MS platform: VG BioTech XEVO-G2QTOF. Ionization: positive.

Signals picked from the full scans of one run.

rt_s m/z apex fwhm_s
117 291.950 1.3e2 2
118 158.003 4.5e2 4
118 335.941 1.7e2 4
118 171.997 2.1e2 1
118 476.119 2.9e2 2
118 232.979 1.8e2 3
118 189.960 1.8e2 3
118 143.956 1.3e2 2
119 116.052 2.5e2 3
119 111.021 2.4e2 3
119 326.142 1.7e2 3
119 346.112 1.2e2 4
119 291.081 2.5e2 2
119 167.056 2.0e2 2
119 160.099 1.9e2 1
119 145.052 1.3e2 1
119 188.093 3.0e2 3
119 146.060 2.5e2 2
119 130.007 1.9e2 5
119 199.987 1.9e2 11
119 265.154 1.7e2 1
119 156.966 1.6e2 4
119 302.097 1.4e2 2
119 111.009 1.3e2 1
119 169.978 3.3e2 2
119 114.052 1.6e2 2
119 158.119 1.6e2 2
119 302.083 2.7e2 1
119 369.062 1.4e2 4
120 182.985 3.4e2 5
120 147.932 2.1e2 2
120 169.050 1.2e2 2
120 138.090 3.2e2 2
120 175.084 3.0e2 1
120 169.097 2.0e2 2
120 123.044 2.8e2 3
120 151.037 2.2e2 4
120 605.231 1.2e2 2
121 186.957 4.2e2 2
121 156.967 2.4e2 2
121 114.056 2.1e2 7
121 120.080 1.9e2 6
121 349.088 1.7e2 5
121 160.095 1.4e2 2
121 157.015 1.7e2 1
121 294.159 1.2e2 2
121 141.963 2.6e2 5
121 176.091 2.5e2 3
121 222.100 2.1e2 3
121 121.066 2.1e2 3
121 184.987 2.0e2 3
121 144.103 1.8e2 2
121 123.049 1.3e2 2
121 154.986 1.2e2 2
121 169.977 4.0e2 9
121 110.021 3.1e2 3
121 259.074 1.2e2 3
122 163.085 4.9e2 4
122 182.991 1.9e2 4
122 476.126 2.0e2 8
122 148.062 1.6e2 7
124 127.039 5.0e2 4
124 306.102 5.0e2 4
124 166.085 4.0e2 5
124 186.960 3.6e2 6
124 287.109 3.4e2 5
124 85.028 3.3e2 5
124 371.149 3.1e2 4
124 304.095 2.0e2 4
124 97.029 1.6e2 4
124 142.089 1.4e2 4
124 158.118 1.3e2 3
124 229.108 4.5e2 5
124 209.091 3.6e2 3
124 145.051 3.0e2 5
124 163.061 2.2e2 5
124 353.137 1.8e2 4
124 98.983 1.7e2 5
124 455.652 1.5e2 5
125 282.154 4.6e2 4
125 233.982 4.4e2 4
125 582.160 2.7e2 4
125 143.036 1.8e2 5
125 310.192 1.7e2 5
125 129.017 3.3e2 7
125 195.112 1.9e2 3
125 160.093 1.3e2 4
126 176.970 1.5e2 4
126 169.101 1.2e2 2
126 200.092 2.0e2 4
126 186.956 2.8e2 5
127 169.973 1.8e2 8
127 131.072 1.2e2 7
127 171.991 2.3e2 5
127 160.100 1.6e2 2
127 287.143 1.4e2 3
127 382.187 4.3e2 7
127 455.660 1.7e2 3
128 603.216 2.1e2 4
129 181.063 4.1e2 3
129 127.071 3.9e2 2
129 489.196 3.2e2 5
129 181.050 2.4e2 8
129 489.218 2.2e2 5
129 182.990 1.6e2 5
130 411.074 4.5e2 5
130 460.213 3.7e2 3
130 353.086 3.1e2 5
130 190.109 2.6e2 2
130 467.045 3.4e2 5
130 88.114 3.4e2 3
130 409.055 2.6e2 4
130 144.101 2.1e2 6
130 139.039 3.2e2 5
130 313.094 1.4e2 4
132 121.086 4.2e2 3
132 467.053 4.2e2 5
132 300.165 2.4e2 4
132 157.051 2.2e2 4
132 443.153 1.9e2 4
132 373.102 1.8e2 5
132 678.187 1.7e2 5
132 102.013 1.2e2 6
133 259.125 1.3e2 4
133 111.021 3.6e2 11
133 154.991 2.5e2 4
133 373.121 1.8e2 5
133 455.649 1.3e2 3
133 129.018 2.7e2 6
133 234.112 2.2e2 3
134 250.132 1.3e2 2
134 176.092 1.2e2 7
134 138.055 2.2e2 4
134 157.050 2.1e2 3
134 148.062 1.5e2 2
135 147.064 2.2e2 3
135 156.965 1.8e2 4
135 171.996 1.7e2 3
135 160.098 1.4e2 5
135 153.052 1.3e2 3
135 605.239 4.8e2 4
135 608.172 1.7e2 2
135 356.099 1.6e2 4
136 127.041 2.4e2 4
136 193.067 3.7e2 5
136 182.989 1.8e2 3
136 103.056 1.5e2 3
137 199.991 1.5e2 3
137 149.930 1.5e2 2
137 121.066 4.6e2 4
137 103.051 2.2e2 3
137 127.037 1.2e2 7
138 138.090 4.1e2 4
138 158.004 4.2e2 8
138 135.065 3.7e2 5
138 476.131 1.7e2 1
138 129.056 1.2e2 14
139 135.069 3.6e2 3
139 182.985 3.3e2 6
139 159.964 2.0e2 9
139 151.036 1.2e2 7
139 156.104 1.2e2 4
139 193.929 1.2e2 4
139 169.978 3.9e2 14
139 137.061 1.9e2 5
139 485.211 1.4e2 4
139 112.018 1.4e2 4
139 237.090 3.9e2 5
141 202.950 3.9e2 11
141 171.994 3.2e2 8
141 89.508 2.5e2 4
141 199.988 2.2e2 3
141 449.227 2.2e2 3
141 184.980 1.2e2 3
141 188.038 2.8e2 4
141 484.202 1.6e2 4
141 130.052 1.3e2 4
142 169.982 1.9e2 2
142 143.040 1.4e2 5
142 227.103 3.2e2 2
142 113.960 2.0e2 4
142 359.086 1.8e2 3
142 130.009 2.4e2 11
142 129.018 1.7e2 7
142 483.187 1.7e2 2
142 483.198 3.6e2 5
142 163.034 1.3e2 2
143 606.234 2.4e2 1
143 149.929 1.8e2 2
143 111.983 1.5e2 7
143 188.035 1.3e2 2
143 278.607 4.8e2 4
143 483.206 3.6e2 2
143 130.048 1.2e2 2
143 385.114 2.2e2 4
143 279.103 2.0e2 4
143 619.257 1.5e2 3
143 171.065 1.3e2 4
143 195.120 1.3e2 6
143 188.958 1.2e2 2
144 153.056 1.8e2 3
144 467.055 1.6e2 4
144 331.079 3.5e2 2
144 112.019 2.0e2 3
144 181.051 1.9e2 2
144 89.506 1.7e2 12
144 193.069 1.4e2 3
144 200.093 1.3e2 3
144 158.080 4.8e2 1
144 202.113 2.6e2 3
144 128.970 1.2e2 2
145 371.099 2.7e2 1
145 139.039 2.3e2 4
145 373.108 3.1e2 4
145 157.053 1.9e2 4
145 372.108 1.3e2 4
145 222.098 1.5e2 3
145 131.070 1.2e2 4
146 808.308 1.8e2 3
146 140.074 1.3e2 6
146 242.984 1.3e2 3
146 163.039 4.3e2 5
146 169.982 2.8e2 3
146 808.276 2.6e2 5
146 199.989 1.4e2 3
146 462.114 1.3e2 6
147 249.125 4.6e2 5
147 517.161 3.4e2 3
147 234.112 3.2e2 3
147 250.130 3.2e2 4
147 175.061 3.0e2 2
147 155.033 2.8e2 4
147 112.075 2.0e2 5
147 369.999 1.2e2 4
147 112.078 2.2e2 5
147 371.104 1.9e2 2
147 176.091 1.7e2 6
147 129.017 1.3e2 5
147 658.152 1.3e2 3
148 186.957 4.7e2 15
148 709.199 4.6e2 5
148 808.291 2.6e2 6
148 186.114 2.0e2 2
148 658.172 1.9e2 3
148 660.178 1.8e2 6
148 184.985 1.6e2 7
148 365.127 1.6e2 1
148 283.164 3.1e2 3
148 660.163 3.0e2 5
148 157.045 1.3e2 6
149 157.049 1.7e2 4
150 147.042 3.8e2 3
150 181.086 2.2e2 3
150 166.087 1.7e2 5
150 603.217 1.2e2 5
150 158.001 4.8e2 6
150 202.951 3.9e2 9
150 158.077 3.2e2 6
150 177.057 2.0e2 3
150 606.225 2.0e2 3
150 838.324 1.2e2 2
151 159.029 3.2e2 5
151 275.018 2.3e2 5
151 792.296 2.0e2 5
151 141.959 3.4e2 11
151 838.297 2.8e2 2
151 147.045 4.9e2 4
151 169.978 3.7e2 5
151 658.152 1.8e2 3
151 165.054 1.7e2 5
151 129.020 1.3e2 4
151 1030.348 1.2e2 4
151 709.206 1.2e2 2
152 646.235 4.5e2 6
152 955.360 2.6e2 3
152 199.986 2.4e2 6
152 149.934 1.3e2 4
152 646.263 3.0e2 5
152 1000.325 1.7e2 2
152 662.247 1.6e2 2
152 504.128 1.3e2 5
153 111.020 3.5e2 21
153 113.964 2.2e2 12
153 128.947 1.9e2 2
153 129.017 1.6e2 3
153 660.177 1.5e2 2
153 154.988 1.5e2 2
153 156.965 1.3e2 6
153 630.236 2.1e2 5
153 112.018 1.7e2 7
153 159.964 1.6e2 3
154 195.064 4.2e2 4
154 213.077 3.4e2 4
154 454.193 2.5e2 4
154 251.137 2.1e2 4
154 122.099 1.2e2 3
154 180.100 1.2e2 4
154 182.986 4.0e2 3
154 281.099 3.9e2 3
154 105.070 2.2e2 3
154 647.252 2.0e2 6
154 314.174 1.5e2 4
154 122.094 1.2e2 4
154 519.648 1.2e2 3
154 350.069 1.2e2 3
155 202.954 2.2e2 10
155 154.991 2.0e2 5
155 336.117 2.0e2 5
155 89.060 1.3e2 3
155 169.975 3.4e2 11
155 139.038 3.1e2 4
155 73.065 1.4e2 2
156 128.951 4.6e2 16
156 168.064 4.3e2 2
156 413.082 1.4e2 4
156 159.968 1.3e2 3
156 339.107 1.3e2 2
156 793.276 1.2e2 7
156 130.005 2.4e2 3
156 808.296 1.9e2 3
157 146.117 3.0e2 3
157 647.262 2.5e2 2
157 450.174 1.9e2 3
157 158.117 1.4e2 2
157 182.961 1.3e2 4
157 519.136 2.9e2 5
157 160.094 1.9e2 6
157 616.248 1.4e2 6
157 202.944 1.2e2 5
157 322.152 4.4e2 4
157 207.063 3.4e2 3
157 954.334 3.4e2 4
157 251.142 1.6e2 4
158 171.993 3.8e2 4
158 115.076 2.6e2 5
158 520.152 1.6e2 5
158 193.070 2.9e2 6
158 474.103 1.9e2 5
159 823.282 1.5e2 5
160 737.165 2.3e2 3
160 1089.752 1.8e2 3
160 763.108 1.8e2 4
160 129.053 1.2e2 5
161 323.058 3.2e2 4
161 202.950 2.8e2 15
161 724.185 2.5e2 6
162 147.043 4.3e2 8
162 852.300 2.1e2 8
162 382.058 1.5e2 7
164 147.046 4.2e2 4
164 169.978 2.9e2 8
164 169.086 2.0e2 7
164 690.266 1.7e2 5
164 727.196 1.5e2 8
164 726.212 2.4e2 4
165 762.108 3.4e2 10
165 141.959 3.3e2 13
165 499.134 1.6e2 7
165 157.051 1.4e2 10
165 535.138 1.2e2 10
165 809.111 1.2e2 7
166 273.058 4.0e2 5
166 663.172 3.8e2 6
166 1116.200 1.4e2 7
168 693.172 4.8e2 5
168 357.043 3.5e2 5
169 110.020 4.8e2 13
169 182.984 3.5e2 22
169 146.059 3.5e2 3
169 274.106 2.7e2 9
169 129.019 1.6e2 7
169 710.645 1.5e2 8
169 676.149 4.0e2 8
169 274.102 3.3e2 9
169 677.175 2.1e2 7
169 112.018 1.6e2 15
169 726.186 1.3e2 7
169 182.960 1.2e2 7
170 147.930 1.3e2 22
170 519.149 1.2e2 9
171 179.033 4.1e2 4
171 487.133 3.8e2 4
171 137.057 3.2e2 4
171 382.061 2.3e2 3
171 89.506 1.8e2 13
171 737.149 1.5e2 7
172 499.124 4.0e2 7
172 403.074 3.1e2 9
172 341.065 3.1e2 3
172 1089.750 2.0e2 3
172 488.128 1.7e2 12
172 454.178 1.7e2 4
172 852.106 1.5e2 10
172 535.141 1.4e2 5
172 337.099 1.3e2 9
172 792.320 1.2e2 9
172 724.227 1.2e2 7
173 735.654 4.6e2 9
173 747.143 4.3e2 7
173 736.672 2.8e2 5
